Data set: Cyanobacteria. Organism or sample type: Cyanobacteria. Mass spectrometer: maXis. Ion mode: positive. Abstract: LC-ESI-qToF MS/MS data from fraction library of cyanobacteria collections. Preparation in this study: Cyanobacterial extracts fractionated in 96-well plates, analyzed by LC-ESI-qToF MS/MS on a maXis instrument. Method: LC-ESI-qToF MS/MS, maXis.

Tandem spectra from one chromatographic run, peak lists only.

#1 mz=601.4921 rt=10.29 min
489.1646:1.00;599.4438:0.94;228.9622:0.92;158.9659:0.89;314.1496:0.88;490.1502:0.85
517.3701:0.85;536.3370:0.85;284.8185:0.83;265.9653:0.80;566.2892:0.78;134.0813:0.77
117.0735:0.75;430.0641:0.75;532.8701:0.74;373.2401:0.72;335.2255:0.71;345.1217:0.71
374.6796:0.71;421.7590:0.69;461.5084:0.69;247.1754:0.68

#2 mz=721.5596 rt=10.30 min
226.9581:1.00;719.5008:0.89;315.2216:0.72;423.2975:0.69;146.1190:0.68;461.2052:0.66
281.1459:0.63;353.0760:0.63;242.9321:0.62;393.2144:0.61;526.2723:0.61;584.0549:0.61
243.9382:0.59;261.0998:0.58;288.9245:0.58;548.1740:0.58;639.4955:0.55;127.0367:0.54
237.1566:0.54;362.9270:0.54;379.9181:0.54;651.4338:0.54

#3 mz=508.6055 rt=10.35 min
142.9390:1.00;439.1383:0.97;256.2999:0.96;362.1728:0.93;210.1111:0.90;506.5670:0.86
168.0521:0.84;504.8080:0.79;103.0517:0.77;123.1125:0.76;354.7458:0.76;373.1980:0.72
392.9934:0.72;456.1540:0.72;346.7930:0.70;404.0745:0.66;307.9039:0.65;505.4342:0.63
265.7772:0.62;456.3198:0.62;421.2361:0.61;232.1353:0.58

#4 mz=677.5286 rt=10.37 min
675.4567:1.00;634.5795:0.87;362.9314:0.81;674.4585:0.76;674.4930:0.69;675.6008:0.67
472.9027:0.63;675.3998:0.62;226.9528:0.60;563.4997:0.53;539.3864:0.50;336.9267:0.50
463.3704:0.50;613.3359:0.50;294.9297:0.49;388.8548:0.48;515.8820:0.46;674.4716:0.44
540.8937:0.42;268.9404:0.41;541.0258:0.41;285.0639:0.40

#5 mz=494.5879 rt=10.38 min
226.9510:1.00;413.2739:0.52;491.3713:0.44;414.2659:0.42;158.9600:0.37;427.2796:0.34
164.0769:0.30;313.1616:0.29;491.4296:0.29;118.9569:0.29;141.1270:0.29;165.0906:0.27
271.3188:0.27;356.9200:0.27;149.1321:0.26;121.1024:0.26;394.3918:0.26;429.3152:0.26
220.9311:0.25;362.9258:0.25;428.1930:0.25;436.4985:0.25

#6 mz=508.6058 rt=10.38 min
371.1557:1.00;187.0797:0.77;410.6830:0.73;113.1299:0.70;407.1252:0.70;306.9020:0.68
256.3020:0.66;424.1401:0.65;491.4693:0.65;505.4178:0.65;304.2621:0.64;369.7384:0.62
442.0130:0.61;466.3317:0.61;170.0526:0.58;175.1066:0.58;370.8414:0.58;184.8948:0.57
218.8965:0.57;427.9500:0.55;489.0016:0.55;165.0701:0.53

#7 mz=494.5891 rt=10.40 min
226.9509:1.00;492.5491:0.58;491.3617:0.39;181.1898:0.32;451.3175:0.30;374.3414:0.29
367.2247:0.28;296.1312:0.27;414.2726:0.26;156.9415:0.24;463.2641:0.24;121.0938:0.24
352.3477:0.24;362.9341:0.24;454.7956:0.24;486.3253:0.23;368.1445:0.23;452.4843:0.23
242.2827:0.22;463.3026:0.22;289.7988:0.22;158.9618:0.21

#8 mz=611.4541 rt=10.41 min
609.4299:1.00;200.9495:0.67;540.3948:0.64;609.2305:0.50;235.1811:0.49;608.3153:0.48
609.3670:0.48;458.3849:0.47;604.7406:0.47;336.9326:0.44;541.3046:0.44;164.0949:0.43
173.1527:0.39;608.3875:0.39;609.5024:0.39;592.2953:0.38;608.2557:0.38;531.4268:0.37
608.7704:0.37;360.8225:0.36;364.2483:0.36;457.8652:0.36

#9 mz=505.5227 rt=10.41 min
226.0702:1.00;437.2394:0.92;503.3430:0.84;503.3984:0.84;443.4539:0.60;443.7934:0.60
256.2984:0.56;455.4579:0.56;474.3214:0.55;502.3213:0.55;177.1670:0.54;225.2525:0.54
487.4846:0.54;330.9328:0.52;245.0963:0.51;491.4079:0.51;355.2152:0.50;164.0694:0.49
200.1016:0.49;230.1025:0.49;383.0869:0.49;502.3837:0.49

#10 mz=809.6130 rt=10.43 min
679.3901:1.00;539.3995:0.76;807.4219:0.73;158.9608:0.71;226.9574:0.61;207.1388:0.57
540.3902:0.57;581.4607:0.55;807.5096:0.55;670.4371:0.54;475.3791:0.53;368.8967:0.52
784.9254:0.52;172.0882:0.51;501.3799:0.51;177.0873:0.49;508.5716:0.49;512.3984:0.49
516.2892:0.49;540.8943:0.49;621.3265:0.49;523.2998:0.48

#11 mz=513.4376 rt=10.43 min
306.8993:1.00;510.5779:0.89;453.7982:0.86;183.2152:0.75;258.2231:0.70;453.5184:0.70
457.4383:0.69;111.1172:0.67;372.3797:0.66;319.8144:0.61;226.9539:0.60;457.7199:0.59
475.3661:0.59;244.1062:0.57;233.0461:0.56;293.2473:0.56;338.7991:0.56;378.9064:0.56
474.4640:0.56;485.2894:0.56;252.8717:0.55;318.0620:0.55

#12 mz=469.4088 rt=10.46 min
466.5320:1.00;467.5340:0.94;200.9493:0.37;356.8401:0.37;319.1271:0.33;384.2084:0.33
239.0910:0.32;242.2854:0.31;266.0040:0.30;381.3619:0.30;350.8164:0.29;288.1025:0.28
301.7807:0.28;449.4660:0.28;464.3856:0.28;283.1646:0.26;428.2866:0.26;152.0577:0.25
325.0815:0.25;467.2421:0.25;427.3116:0.25;467.3315:0.25

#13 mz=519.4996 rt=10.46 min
270.3114:1.00;453.3333:0.50;325.3364:0.49;517.3681:0.49;343.1866:0.41;142.9364:0.38
185.1813:0.36;306.9055:0.36;388.4214:0.34;412.9598:0.33;517.3161:0.32;453.1530:0.31
485.2840:0.31;336.3520:0.31;238.0704:0.30;360.6550:0.29;475.3737:0.29;477.0198:0.29
516.5640:0.29;182.1791:0.28;328.3588:0.28;342.7406:0.28

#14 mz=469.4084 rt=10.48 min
466.5278:1.00;467.5356:0.90;200.9513:0.30;105.0669:0.29;456.3650:0.27;374.0469:0.26
230.0138:0.24;231.0866:0.24;288.7950:0.24;466.2845:0.24;428.2817:0.23;129.9851:0.23
135.0482:0.22;467.3489:0.21;265.9663:0.21;284.8177:0.21;318.8741:0.20;319.1479:0.20
415.4218:0.20;184.8912:0.19;226.9512:0.19;466.8069:0.19

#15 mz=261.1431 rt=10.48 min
180.9398:1.00;219.8683:0.56;259.0703:0.55;163.1495:0.54;190.9755:0.54;168.0619:0.50
182.0794:0.44;242.0913:0.43;259.1140:0.40

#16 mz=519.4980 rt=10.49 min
226.9482:1.00;517.3567:0.98;517.4097:0.87;454.3519:0.67;488.3526:0.60;266.1074:0.57
326.1512:0.56;480.3545:0.56;270.3103:0.55;208.1963:0.54;428.1417:0.54;499.4991:0.52
516.8752:0.52;203.9024:0.51;480.6992:0.51;480.8999:0.51;312.8398:0.50;516.4048:0.50
455.2475:0.49;277.1016:0.48;431.3433:0.48;455.2815:0.48

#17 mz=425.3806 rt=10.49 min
407.3421:1.00;423.2257:0.82;405.3183:0.80;385.2305:0.79;244.8427:0.77;355.1684:0.71
148.9493:0.70;284.2906:0.70;388.0757:0.70;307.3130:0.67;277.2805:0.65;423.2730:0.65
423.3452:0.64;288.9133:0.61;423.0135:0.56;149.0246:0.55;341.1942:0.55

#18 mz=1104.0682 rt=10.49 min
563.4975:1.00;564.5001:0.52;565.5038:0.15;226.9506:0.10;1101.7133:0.05;566.8847:0.05
791.5886:0.05;424.8986:0.05;563.4022:0.05;852.9409:0.04;430.8681:0.04;563.1613:0.04
563.3455:0.04;352.8990:0.04;354.8946:0.04;216.9226:0.04;362.9280:0.04;566.7944:0.04
244.1239:0.04;774.3802:0.04;939.5927:0.04;1062.3162:0.04

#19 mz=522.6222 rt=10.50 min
519.4698:1.00;520.5775:0.56;520.4777:0.45;320.8545:0.44;270.3363:0.27;330.8384:0.27
95.0831:0.25;505.4986:0.25;388.8535:0.24;473.4712:0.24;270.3113:0.23;456.8348:0.22
455.4540:0.21;190.9042:0.19;473.7216:0.19;488.3250:0.18;519.5686:0.18;452.9197:0.17
233.2400:0.17;488.4588:0.17;375.3766:0.17;248.0424:0.16

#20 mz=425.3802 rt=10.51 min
385.1724:1.00;384.2355:0.75;143.0911:0.72;279.7787:0.70;228.2289:0.69;340.0192:0.69
197.0076:0.67;195.0903:0.66;244.9926:0.63;120.0814:0.60;240.1569:0.60;288.9205:0.60
367.2271:0.60;389.2729:0.60;396.3415:0.60;423.2351:0.60;349.2523:0.57;268.9627:0.55
368.2309:0.55;349.3007:0.52;378.8550:0.52;423.3579:0.52

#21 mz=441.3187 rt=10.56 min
438.2453:1.00;439.2703:0.84;306.8918:0.81;371.1615:0.81;240.1701:0.80;439.3725:0.78
201.9555:0.75;438.4010:0.71;257.1274:0.68;357.1419:0.68;317.0798:0.64;423.3660:0.59
234.0621:0.58;364.0468:0.58;407.2257:0.57;418.7445:0.54;420.0815:0.54;369.2258:0.52
439.5099:0.52;246.8536:0.51;362.3456:0.48;226.9488:0.41

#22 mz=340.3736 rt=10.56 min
296.0009:1.00;157.0163:0.96;308.2152:0.89;168.0420:0.84;338.3365:0.84;255.1176:0.82
297.9765:0.78;317.9948:0.76;226.7904:0.75;91.9997:0.71;127.9605:0.71;209.8431:0.71
301.0663:0.67;304.3108:0.65;109.0999:0.64

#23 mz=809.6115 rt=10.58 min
682.4174:1.00;226.9505:0.89;681.4233:0.58;676.9203:0.46;129.9448:0.45;364.1568:0.43
807.0716:0.42;217.0629:0.41;708.4204:0.41;439.1680:0.40;579.8591:0.39;157.1035:0.38
180.8924:0.38;350.8434:0.38;227.9547:0.38;316.2969:0.37;466.5380:0.37;311.2941:0.34
410.9895:0.34;687.3686:0.34;749.3721:0.34;798.9220:0.34

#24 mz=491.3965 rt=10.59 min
226.9477:1.00;489.3573:0.91;488.3394:0.68;453.3193:0.67;378.0547:0.61;451.8120:0.61
457.7626:0.57;488.8206:0.57;322.8148:0.56;431.6966:0.56;270.2653:0.55;424.9250:0.55
489.2814:0.53;489.8433:0.53;477.2210:0.52;427.2215:0.49;423.2364:0.48;471.6677:0.48
155.1786:0.45;242.2782:0.45;242.3060:0.45;271.2434:0.45

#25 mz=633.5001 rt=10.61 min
226.9492:1.00;563.4997:0.91;631.4270:0.62;158.9629:0.45;564.5118:0.42;430.9187:0.40
184.1134:0.36;630.3400:0.36;90.9755:0.35;452.7812:0.35;362.9227:0.34;631.5384:0.34
367.3121:0.34;584.3583:0.34;568.4005:0.33;352.0261:0.32;435.3432:0.32;407.3621:0.30
338.2645:0.30;431.7131:0.30;498.9006:0.30;215.0896:0.29

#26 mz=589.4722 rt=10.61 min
541.5132:1.00;587.3210:0.98;505.5035:0.84;587.4156:0.83;519.4761:0.80;587.5364:0.78
164.9221:0.76;463.2955:0.74;481.4601:0.68;158.9600:0.66;364.3657:0.64;457.4943:0.64
502.5260:0.63;365.6661:0.61;566.1620:0.61;137.0476:0.59;218.0727:0.57;378.2714:0.57
234.1443:0.56;521.4698:0.56;185.0030:0.55;347.3293:0.55

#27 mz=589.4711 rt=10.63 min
142.9400:1.00;523.5051:0.88;541.5185:0.77;456.4693:0.72;587.4000:0.72;587.5452:0.67
111.1194:0.66;565.7599:0.65;291.2367:0.63;277.1691:0.59;189.1544:0.56;377.3765:0.56
424.8924:0.56;491.4905:0.54;524.5135:0.54;587.5067:0.54;199.1006:0.52;552.7134:0.51
581.8644:0.51;127.0353:0.49;441.3606:0.49;482.4485:0.49

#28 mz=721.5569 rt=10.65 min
719.4680:1.00;226.9481:0.14;441.2408:0.14;430.9081:0.12;718.8102:0.10;717.5090:0.10
519.2885:0.09;416.8665:0.07;305.1787:0.07;252.8837:0.07;508.5862:0.07;362.9181:0.07
378.8900:0.07;165.1592:0.07;109.0995:0.06;241.0677:0.06;674.1871:0.06;363.9507:0.06
717.4553:0.06;199.0887:0.06;521.1290:0.06;685.4335:0.06

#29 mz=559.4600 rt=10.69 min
250.0663:1.00;557.3252:0.56;487.7982:0.48;282.0924:0.46;200.9488:0.44;491.3741:0.43
355.1193:0.41;363.9309:0.41;119.0149:0.40;404.1928:0.39;477.4533:0.39;191.0661:0.37
461.3955:0.37;168.9919:0.36;472.8070:0.36;556.3356:0.36;557.5637:0.36;316.1077:0.35
362.9178:0.35;393.2166:0.35;179.0651:0.35;356.9143:0.35

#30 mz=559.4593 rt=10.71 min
557.3220:1.00;363.2913:0.73;557.3409:0.70;97.0634:0.68;239.1131:0.67;374.6684:0.67
190.0889:0.63;291.1210:0.63;142.9339:0.62;135.1176:0.61;420.8770:0.61;217.1009:0.59
524.1926:0.59;525.3552:0.59;220.9329:0.56;193.1663:0.54;383.3437:0.54;466.7356:0.54
491.2441:0.54;226.9431:0.53;215.1435:0.52;307.1537:0.52

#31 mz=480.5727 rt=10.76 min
441.2956:1.00;442.2972:0.86;477.7827:0.42;478.4311:0.28;350.6948:0.27;284.8361:0.25
457.4780:0.25;444.3263:0.24;256.3081:0.23;181.0800:0.22;443.3018:0.22;242.2831:0.22
265.9628:0.21;315.1530:0.21;478.4703:0.21;241.2109:0.20;464.5160:0.20;477.3556:0.18
477.3715:0.15

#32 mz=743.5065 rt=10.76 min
321.1655:1.00;226.9512:0.35;741.4515:0.27;461.2125:0.26;429.2320:0.21;610.8104:0.20
657.4413:0.20;675.4116:0.18;472.9020:0.17;194.1388:0.17;401.9617:0.17;461.2916:0.16
253.0114:0.16;324.1898:0.15;705.2623:0.15;414.9415:0.15;357.1461:0.15;337.8552:0.14
289.1321:0.14;495.2851:0.14;536.9055:0.14;270.1762:0.14

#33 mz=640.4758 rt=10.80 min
637.9641:1.00;638.4639:0.95;506.3246:0.93;637.3610:0.70;638.9653:0.69;629.4490:0.66
228.0190:0.56;564.4818:0.55;196.0733:0.50;569.3127:0.50;536.4479:0.48;637.2923:0.48
637.5458:0.47;304.2028:0.46;125.1259:0.43;362.2069:0.43;515.3427:0.42;504.7634:0.40
381.2926:0.38;604.3041:0.38;240.9415:0.37;251.1244:0.37

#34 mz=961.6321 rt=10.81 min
659.3528:1.00;226.9495:0.58;313.2670:0.49;959.7177:0.35;799.5292:0.34;917.4503:0.33
585.4218:0.30;659.4301:0.30;959.6039:0.30;294.9435:0.29;368.4113:0.28;742.5765:0.28
697.3391:0.28;265.9622:0.27;761.2849:0.27;441.2890:0.26;442.3055:0.26;652.1908:0.26
957.5640:0.26;276.0863:0.26;692.8555:0.26;823.5114:0.26

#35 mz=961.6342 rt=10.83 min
659.3565:1.00;494.5646:0.62;799.5234:0.52;660.7861:0.49;706.3798:0.45;345.0112:0.42
790.4034:0.42;226.9518:0.41;705.3486:0.40;535.4852:0.39;820.4590:0.39;263.1783:0.38
274.9633:0.38;267.0931:0.37;458.1416:0.37;494.2793:0.37;789.3479:0.37;524.4934:0.37
555.1863:0.37;635.2952:0.37;959.6642:0.37;349.2570:0.36

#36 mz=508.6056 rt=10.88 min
142.9377:1.00;506.5675:0.79;306.8937:0.66;505.3473:0.62;441.2942:0.60;505.4159:0.57
442.2973:0.48;469.8098:0.43;226.9498:0.42;217.8372:0.39;254.2815:0.37;166.0890:0.36
506.3918:0.34;506.6066:0.32;393.1704:0.32;441.4932:0.32;401.2902:0.30;444.8702:0.30
206.8749:0.29;291.1951:0.29;443.3477:0.29;505.2770:0.29

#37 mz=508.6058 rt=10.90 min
506.3972:1.00;505.3771:0.91;441.2897:0.89;506.5685:0.82;142.9368:0.73;306.8930:0.55
226.9520:0.41;333.2783:0.38;166.0864:0.36;433.7490:0.35;346.7982:0.34;484.2585:0.34
406.2692:0.32;437.2045:0.32;465.3896:0.32;193.0387:0.31;479.8058:0.31;170.8213:0.30
287.1472:0.30;442.8625:0.30;444.3046:0.30;475.4498:0.30

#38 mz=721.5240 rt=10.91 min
226.9503:1.00;441.2465:0.70;719.4806:0.69;142.9376:0.60;718.8126:0.54;521.2923:0.40
719.8272:0.40;242.9223:0.37;718.1227:0.35;243.0867:0.35;441.3007:0.35;404.1218:0.34
171.0971:0.33;251.0987:0.33;440.3730:0.33;537.4985:0.33;170.0859:0.32;147.0657:0.32
183.1833:0.32;271.0886:0.32;123.1101:0.31;232.0622:0.30

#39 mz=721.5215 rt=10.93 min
441.2439:1.00;521.3087:0.70;252.8877:0.42;719.4763:0.41;442.2505:0.40;185.0464:0.36
718.8232:0.35;257.2052:0.27;446.8829:0.27;494.5698:0.25;522.3018:0.24;467.2643:0.23
175.1477:0.22;226.9507:0.22;183.1722:0.21;379.9108:0.20;187.0553:0.20;106.9527:0.19
296.1756:0.18;280.2259:0.18;640.4579:0.18;299.2009:0.18

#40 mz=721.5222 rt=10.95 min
441.2409:1.00;719.4924:0.68;442.2441:0.65;522.3088:0.49;446.8940:0.42;226.9480:0.39
685.4373:0.38;555.3181:0.37;718.8171:0.33;441.1233:0.32;447.9034:0.30;311.9225:0.29
420.8827:0.29;718.5292:0.29;495.5715:0.28;362.9270:0.28;719.4249:0.27;257.2095:0.26
496.3117:0.26;521.3067:0.26;717.7960:0.26;529.0515:0.25

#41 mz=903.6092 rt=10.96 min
591.2567:1.00;531.2378:0.57;901.5465:0.55;592.2635:0.51;559.2278:0.47;226.9515:0.43
885.5510:0.30;532.2413:0.29;476.2539:0.28;824.5112:0.23;884.5415:0.21;560.2435:0.20
826.5347:0.17;541.2210:0.17;851.5109:0.17;883.5332:0.16;852.5104:0.15;886.5464:0.14
564.2827:0.14;485.2339:0.13;593.2609:0.13;513.2305:0.13

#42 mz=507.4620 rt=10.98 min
421.2155:1.00;437.2372:0.67;443.3013:0.67;474.2424:0.57;304.0603:0.54;226.9476:0.53
407.3053:0.53;303.8903:0.50;158.9598:0.49;282.2748:0.49;382.1907:0.47;423.9977:0.46
424.3338:0.46;460.0088:0.46;505.3860:0.46;200.8085:0.45;295.2681:0.45;439.1500:0.44
439.2424:0.44;184.8999:0.41;319.1239:0.41;210.1427:0.40

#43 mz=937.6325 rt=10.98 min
226.9467:1.00;362.9239:0.78;702.8734:0.76;659.3640:0.69;522.5984:0.68;197.1140:0.58
505.4341:0.58;925.3571:0.55;474.3551:0.53;489.2693:0.52;566.8883:0.51;460.9954:0.49
907.7794:0.47;405.1472:0.46;840.3094:0.46;275.1181:0.44;397.1905:0.44;443.2685:0.44
501.2275:0.44;435.2430:0.42;767.3755:0.42;487.1716:0.41

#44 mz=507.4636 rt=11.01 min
437.2299:1.00;505.3506:0.97;256.2944:0.79;505.4010:0.73;443.3039:0.68;112.0505:0.58
270.3290:0.51;390.8533:0.47;492.4834:0.44;358.6508:0.43;368.8807:0.43;456.4297:0.42
357.8597:0.42;270.2701:0.41;371.1532:0.41;439.2253:0.41;465.4198:0.41;242.2745:0.40
505.7934:0.40;205.0725:0.39;246.0999:0.39;262.9098:0.38

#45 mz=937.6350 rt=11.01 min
226.9502:1.00;522.5961:0.97;916.3508:0.78;915.3403:0.73;494.5641:0.69;935.3322:0.62
659.3697:0.61;158.9589:0.50;924.3439:0.46;934.3111:0.45;634.8831:0.44;660.3580:0.40
589.7145:0.39;505.4156:0.38;418.1286:0.37;433.2518:0.37;934.6198:0.36;702.8656:0.35
343.3046:0.35;592.3273:0.34;153.0484:0.33;357.2801:0.32

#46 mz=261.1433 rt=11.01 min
259.0804:1.00;259.1154:0.87;178.9857:0.71;214.0206:0.71;231.0961:0.71;95.0172:0.61

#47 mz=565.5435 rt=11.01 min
226.9497:1.00;563.5000:0.68;362.9249:0.59;158.9618:0.52;430.9145:0.31;436.2563:0.26
534.2367:0.25;408.8609:0.22;226.8107:0.19;246.1529:0.19;562.3219:0.19;293.3012:0.18
294.9411:0.18;336.2498:0.18;363.9228:0.17;431.4227:0.17;252.8757:0.17;228.0413:0.16
240.2650:0.16;377.1179:0.16;525.2842:0.16;106.8495:0.16

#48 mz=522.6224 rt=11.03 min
142.9384:1.00;455.3098:0.95;520.4009:0.80;520.5778:0.67;388.8490:0.58;270.3116:0.49
320.8642:0.48;519.4692:0.47;519.4344:0.43;457.3658:0.35;252.8759:0.33;268.3074:0.33
520.4591:0.33;456.3264:0.32;519.3545:0.31;112.1370:0.30;507.4178:0.29;442.3178:0.29
457.3167:0.29;282.3216:0.28;419.2531:0.27;133.0875:0.26

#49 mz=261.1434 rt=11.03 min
259.1137:1.00;246.1282:0.61;186.0491:0.46;190.9760:0.46;259.0708:0.45;259.2120:0.43
259.1626:0.34

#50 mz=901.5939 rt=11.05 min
591.2606:1.00;592.2603:0.45;883.5414:0.44;226.9499:0.43;884.5399:0.32;559.2354:0.22
531.2383:0.18;634.8776:0.17;851.5106:0.16;532.2402:0.14;823.5200:0.13;430.9124:0.11
898.6613:0.11;593.2563:0.11;515.2417:0.11;885.5485:0.10;159.9681:0.10;362.9276:0.09
898.4853:0.09;852.5093:0.09;899.3400:0.09;494.5686:0.08

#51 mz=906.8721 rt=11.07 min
591.2557:1.00;903.5589:0.67;226.9503:0.54;592.2597:0.47;904.5632:0.43;559.2345:0.34
902.5492:0.27;531.2357:0.26;158.9590:0.25;503.2446:0.22;852.5278:0.20;593.2691:0.18
884.5406:0.17;476.2621:0.17;885.5434:0.16;430.9103:0.16;513.2387:0.16;560.2373:0.16
504.2365:0.16;532.2443:0.15;516.2449:0.14;824.5220:0.13

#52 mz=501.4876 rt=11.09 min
226.9500:1.00;184.8888:0.26;362.9277:0.17;363.9297:0.15;252.8709:0.14;320.8639:0.14
210.1862:0.11;247.2038:0.10;383.3124:0.10;487.2029:0.10;499.4144:0.10;425.4337:0.09
499.1986:0.09;499.3737:0.09;381.3355:0.09;158.9652:0.09;209.1171:0.09;498.2596:0.09
496.2857:0.08;109.1019:0.08;227.9511:0.08;274.1124:0.08

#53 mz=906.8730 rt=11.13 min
903.5547:1.00;226.9501:0.59;592.2663:0.57;591.2619:0.44;531.2394:0.41;904.5669:0.36
902.5572:0.32;560.2339:0.22;494.5603:0.20;852.5179:0.20;885.5416:0.20;532.2321:0.20
593.2671:0.19;504.2444:0.19;430.9016:0.16;498.9022:0.16;892.4050:0.15;559.2336:0.15
500.2183:0.15;801.3640:0.14;362.9324:0.13;503.2430:0.13

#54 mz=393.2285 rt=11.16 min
158.9634:1.00;159.9628:0.63;226.9502:0.44;334.9637:0.35;378.0122:0.33;206.7552:0.32
277.1392:0.32;391.3503:0.32;195.1159:0.29;163.1070:0.27;313.1546:0.27;287.2121:0.27
351.0150:0.26;282.9745:0.25;354.0568:0.24;328.2443:0.24;391.3036:0.22

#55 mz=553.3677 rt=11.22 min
497.2774:1.00;498.2812:0.29;551.3519:0.27;551.5898:0.14;551.6323:0.14;312.2867:0.11
442.2238:0.10;420.8817:0.09;550.6286:0.09;441.2109:0.09;123.1197:0.08;485.3466:0.08
551.8273:0.08;309.1359:0.07;349.2658:0.07;444.2308:0.07;515.3195:0.07;240.2757:0.07
498.4849:0.07;197.9710:0.07;279.1849:0.06;216.9288:0.06

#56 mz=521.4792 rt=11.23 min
519.4779:1.00;519.4201:0.56;519.5653:0.46;456.3178:0.36;456.8366:0.36;519.3340:0.36
270.3163:0.34;184.8904:0.33;142.9411:0.30;518.8484:0.29;518.3846:0.28;503.3092:0.26
518.4520:0.25;388.8492:0.23;376.0582:0.22;350.3380:0.22;396.4315:0.22;421.5120:0.22
517.7578:0.22;486.9767:0.21;455.1282:0.20;485.3047:0.20

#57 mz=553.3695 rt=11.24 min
497.2785:1.00;551.3570:0.70;498.2853:0.31;441.2188:0.29;550.6265:0.18;551.4386:0.14
551.6302:0.14;312.2794:0.10;508.5404:0.10;478.6632:0.10;530.3279:0.10;254.2790:0.09
434.4444:0.09;509.5475:0.09;126.0946:0.09;474.4400:0.08;468.2438:0.08;490.5583:0.08
551.8351:0.08;255.2298:0.08;282.3029:0.08;500.2464:0.08

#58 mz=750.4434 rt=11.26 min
709.3798:1.00;710.3791:0.41;711.3821:0.41;712.3784:0.25;494.5632:0.13;669.4482:0.13
747.5118:0.09;747.8563:0.09;469.2772:0.08;693.3419:0.07;251.0993:0.07;226.9513:0.07
748.4938:0.07;247.0881:0.07;747.2379:0.06;713.3889:0.06;746.8391:0.06;107.9739:0.06
387.2935:0.05;653.3288:0.05;270.9714:0.05;490.2566:0.05

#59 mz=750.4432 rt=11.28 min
709.3798:1.00;711.3805:0.49;710.3795:0.45;712.3788:0.27;748.5077:0.11;747.4984:0.11
494.5658:0.10;746.8428:0.07;747.8484:0.06;226.9513:0.04;713.3784:0.04;693.3550:0.04
681.4500:0.03;748.8351:0.03;337.1634:0.03

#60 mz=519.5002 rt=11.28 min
270.3151:1.00;517.3702:0.95;517.4185:0.55;517.4546:0.52;385.1732:0.44;271.3152:0.44
438.7131:0.41;277.2151:0.40;299.8722:0.40;251.1622:0.39;229.1099:0.38;266.0986:0.38
315.1897:0.38;152.1463:0.36;420.3829:0.36;352.2537:0.35;393.2578:0.35;504.3071:0.35
280.1023:0.34;422.2416:0.34;249.9996:0.32;263.1299:0.32

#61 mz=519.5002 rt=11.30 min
517.4500:1.00;517.3765:0.80;226.9491:0.44;517.2219:0.44;517.3252:0.33;516.3992:0.30
516.5056:0.26;312.9220:0.25;503.3094:0.25;475.3835:0.25;265.1567:0.21;517.2711:0.21
272.1914:0.20;184.8891:0.20;447.9114:0.20;123.1148:0.20;270.3126:0.20;177.1138:0.19
255.2605:0.19;389.9615:0.19;517.6514:0.19;457.4134:0.18

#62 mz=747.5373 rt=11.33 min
709.3791:1.00;710.3835:0.35;711.3821:0.23;469.2742:0.06;712.3718:0.05;494.5586:0.04
226.9489:0.04;743.5038:0.04;745.4269:0.04;540.8873:0.03;693.3477:0.03

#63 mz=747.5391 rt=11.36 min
709.3813:1.00;710.3821:0.39;711.3757:0.22;693.3493:0.06;469.2721:0.05;495.5659:0.04
712.3756:0.04;519.2848:0.04;158.9617:0.03;285.2458:0.03
